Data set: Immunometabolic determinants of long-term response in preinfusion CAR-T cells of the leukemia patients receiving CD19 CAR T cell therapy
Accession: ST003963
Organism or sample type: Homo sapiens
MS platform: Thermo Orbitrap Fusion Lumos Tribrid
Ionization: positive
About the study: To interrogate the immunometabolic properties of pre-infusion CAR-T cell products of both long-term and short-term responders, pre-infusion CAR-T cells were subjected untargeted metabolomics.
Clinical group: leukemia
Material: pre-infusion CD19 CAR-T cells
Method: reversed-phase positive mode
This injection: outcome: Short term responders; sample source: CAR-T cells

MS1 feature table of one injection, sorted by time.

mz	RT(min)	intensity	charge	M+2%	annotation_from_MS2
203.053	0.97	5.8e6	-	-
280.847	0.97	4.9e6	-	-
258.818	0.97	3.5e6	-	-
372.738	0.97	3.3e6	-	-
314.780	0.97	3.1e6	-	-
456.720	0.97	2.9e6	-	-
398.761	0.97	2.9e6	-	-
282.844	0.97	2.9e6	-	-
340.803	0.97	2.7e6	-	-
338.806	0.97	2.7e6	-	-
196.865	0.97	2.5e6	-	-
198.862	0.97	2.3e6	-	-
396.764	0.97	2.1e6	-	-
316.777	0.97	2.0e6	-	-
224.886	0.97	1.9e6	-	-
458.717	0.97	1.8e6	-	-
312.783	0.97	1.7e6	-	-
454.723	0.97	1.6e6	-	-
400.759	0.97	1.4e6	-	-
514.679	0.98	2.0e6	-	-
342.847	1.00	1.5e6	-	-
104.107	1.01	7.5e6	1	-	C5H14NO+
262.907	1.01	4.0e6	-	-
382.866	1.01	2.6e6	-	-
404.848	1.01	1.3e6	-	-
205.068	1.02	7.2e6	-	-
148.061	1.02	2.6e6	-	-	glutamic acid, C5H9NO4 [M+H]+
130.050	1.02	1.6e6	-	-
104.107	1.04	4.1e6	-	-	C5H14NO+
118.086	1.05	4.1e6	1	-
258.110	1.05	2.3e6	1	-	C8H21NO6P+
179.055	1.05	1.5e6	-	-
127.039	1.05	1.3e6	-	-
162.112	1.05	1.3e6	-	-
381.100	1.05	3.9e7	1	3	Lactobionic acid, C12H22O12 [M+Na]+
501.059	1.05	2.8e6	1	-
397.074	1.05	1.8e6	1	6
359.118	1.05	1.6e6	-	-
376.145	1.05	1.3e6	-	-
403.082	1.06	4.8e6	1	3
523.041	1.06	2.7e6	1	-
118.086	1.06	2.5e6	1	-
643.000	1.06	1.5e6	1	-
116.071	1.15	5.1e6	1	-	C5H10NO2+
134.027	1.19	2.1e6	-	-	Thiazolidine-4-carboxylic acid, C4H7NO2S [M+H]+
360.150	1.21	5.3e6	1	-
324.059	1.21	3.0e6	1	-
485.064	1.21	2.0e6	1	-
365.106	1.23	5.1e7	1	3
381.079	1.23	2.6e6	-	-
137.132	1.23	1.5e6	-	-	C10H17+
131.118	1.24	4.1e6	-	-	C6H15N2O+
159.113	1.24	2.9e6	-	-
143.082	1.24	2.6e6	-	-	C6H11N2O2+
127.039	1.24	1.8e6	1	-
127.087	1.24	1.6e6	1	-
560.079	1.32	1.8e6	1	-	C15H24N5O14P2+
141.066	1.40	1.4e6	-	-	C6H9N2O2+
137.132	1.40	1.3e6	-	-	C10H17+
127.039	1.40	1.3e6	-	-
152.057	1.43	5.8e6	-	-	guanine, C5H5N5O [M+H]+
148.118	1.48	2.4e6	-	-
244.093	1.48	1.8e6	-	-
112.050	1.48	1.5e6	-	-	C4H6N3O+
126.136	1.49	1.5e8	1	1
191.049	1.49	2.9e6	-	-	C6H11N2O3S+
125.130	1.49	2.4e6	-	-
266.075	1.49	1.5e6	-	-
137.132	1.50	1.3e6	-	-	C10H17+
348.070	1.55	2.0e7	1	2
370.053	1.55	2.2e6	1	-
192.159	1.56	7.9e6	1	-	Triisopropanolamine, C9H21NO3 [M+H]+
364.065	1.56	3.8e6	-	-
204.123	1.56	2.9e6	-	-	C9H18NO4+
308.091	1.57	6.7e6	1	4
137.046	1.58	1.7e7	1	-	Hypoxanthine, C5H4N4O [M+H]+
159.028	1.59	2.3e6	-	-
141.959	1.61	1.6e6	-	-
127.087	1.61	1.3e6	-	-
123.055	1.62	6.6e6	-	-
131.118	1.65	3.8e6	-	-	C6H15N2O+
118.086	1.67	1.3e6	-	-
268.246	1.68	1.6e6	-	-
123.055	1.74	3.8e6	-	-
219.041	1.75	1.2e7	1	2
214.086	1.75	7.4e6	1	-
126.136	1.75	1.3e6	-	-
131.118	1.78	3.9e6	-	-	C6H15N2O+
118.086	1.84	2.4e6	-	-
127.087	1.85	1.4e6	-	-
137.132	1.86	1.4e6	-	-	C10H17+
136.062	1.94	8.6e6	-	-	Adenine, C5H5N5 [M+H]+
131.118	1.94	4.2e6	-	-	C6H15N2O+
123.055	1.97	5.5e6	-	-
137.046	2.01	7.2e6	1	-
123.055	2.01	5.2e6	1	-
214.086	2.01	1.8e6	-	-
118.086	2.01	1.4e6	-	-
137.132	2.03	1.4e6	-	-
219.041	2.09	9.6e6	1	2
214.086	2.09	7.2e6	1	-
357.067	2.13	5.1e6	-	-
118.086	2.26	1.6e6	-	-
300.062	2.48	1.3e6	-	-
299.079	2.48	1.3e6	-	-
136.062	2.49	7.7e6	-	-	Adenine, C5H5N5 [M+H]+
124.039	2.59	1.3e6	-	-
124.052	2.60	3.7e6	-	-
445.120	2.60	2.5e6	-	-
127.087	2.60	1.4e6	-	-
299.062	2.63	6.1e6	-	-
373.081	2.63	1.9e6	-	-
136.062	2.64	7.5e6	-	-	Adenine, C5H5N5 [M+H]+
131.118	2.64	4.2e6	1	-	C6H15N2O+
159.113	2.64	2.8e6	-	-
298.083	2.64	1.9e6	-	-
173.128	2.64	1.5e6	-	-
137.132	2.65	1.4e6	-	-	C10H17+
104.042	2.70	1.4e6	-	-
283.058	2.72	1.9e6	1	-
355.070	2.75	2.8e7	1	-
281.051	2.80	3.1e6	-	-
225.043	2.80	2.8e6	-	-
123.055	2.81	3.3e6	-	-
118.086	2.85	1.5e6	-	-
113.034	2.85	1.4e6	-	-
118.086	2.95	1.9e6	-	-
297.083	3.16	9.4e6	-	-
123.055	3.20	3.2e6	-	-
127.087	3.20	1.3e6	-	-
188.092	3.21	3.2e7	1	1	C8H14NO4+
210.074	3.21	2.7e6	1	-
375.176	3.21	2.0e6	1	-
137.132	3.26	1.4e6	-	-	C10H17+
170.081	3.27	5.3e6	1	-	C8H12NO3+
152.071	3.27	1.3e6	-	-	C8H10NO2+
123.055	3.28	3.5e6	-	-
141.066	3.28	1.4e6	-	-	C6H9N2O2+
372.102	3.29	3.0e7	-	-
225.061	3.29	2.0e6	-	-
137.132	3.35	1.3e6	-	-	C10H17+
132.102	3.38	1.6e6	-	-
371.101	3.41	8.2e7	-	-
223.064	3.41	1.9e7	-	-
227.022	3.41	1.6e6	-	-
136.062	3.43	7.8e6	-	-	Adenine, C5H5N5 [M+H]+
137.132	3.45	1.5e6	-	-	C10H17+
131.118	3.47	3.9e6	-	-	C6H15N2O+
131.118	3.50	3.1e6	-	-	C6H15N2O+
224.063	3.53	2.5e6	-	-
373.099	3.56	1.5e7	1	-
131.118	3.56	4.0e6	-	-	C6H15N2O+
153.127	3.56	1.6e6	-	-
127.087	3.56	1.3e6	-	-
118.086	3.64	1.7e6	-	-
118.086	3.76	1.5e6	1	-
136.062	3.84	7.4e6	-	-	Adenine, C5H5N5 [M+H]+
131.118	3.84	3.7e6	-	-	C6H15N2O+
137.132	3.89	1.5e6	-	-	C10H17+
141.959	3.90	1.6e6	-	-
152.057	3.91	1.1e7	1	-
284.099	3.91	8.3e6	1	-	C10H14N5O5+
268.104	3.91	3.2e6	1	-
137.046	3.92	5.9e7	1	-
167.163	3.92	3.0e7	1	-
269.088	3.92	8.7e6	1	-
537.169	3.92	5.1e6	1	-	C20H25N8O10+
559.151	3.92	3.6e6	1	-
118.086	3.92	1.4e6	-	-
380.112	3.93	3.5e6	1	-
158.961	3.93	1.8e6	1	-
291.070	3.94	4.6e6	1	-
218.139	3.96	1.4e6	1	-
158.003	3.97	2.1e6	1	-
113.964	3.98	1.4e6	-	-
123.055	4.00	2.5e6	-	-
178.123	4.02	2.2e6	1	-	C11H16NO+
122.096	4.05	7.6e7	1	-	C8H12N+
123.100	4.05	6.9e6	1	-
123.055	4.11	2.1e6	-	-
120.081	4.15	4.3e6	-	-
123.055	4.15	2.5e6	-	-
167.090	4.17	8.4e8	1	-
121.084	4.17	4.9e8	1	-
122.087	4.17	4.1e7	1	-
104.057	4.17	2.8e7	-	-
166.087	4.17	1.3e7	-	-	C9H12NO2+
132.052	4.17	1.1e7	1	-
150.063	4.17	9.0e6	1	-
119.069	4.17	8.1e6	1	7
120.081	4.17	6.5e6	-	-
118.065	4.17	4.4e6	-	-
168.086	4.17	2.8e6	-	-
120.076	4.17	1.9e6	-	-
523.213	4.17	1.8e6	1	-
537.202	4.17	1.4e6	-	-
189.072	4.18	2.1e6	-	-
371.119	4.18	1.3e6	-	-
131.118	4.22	1.9e6	1	-	C6H15N2O+
195.123	4.23	1.6e6	1	-
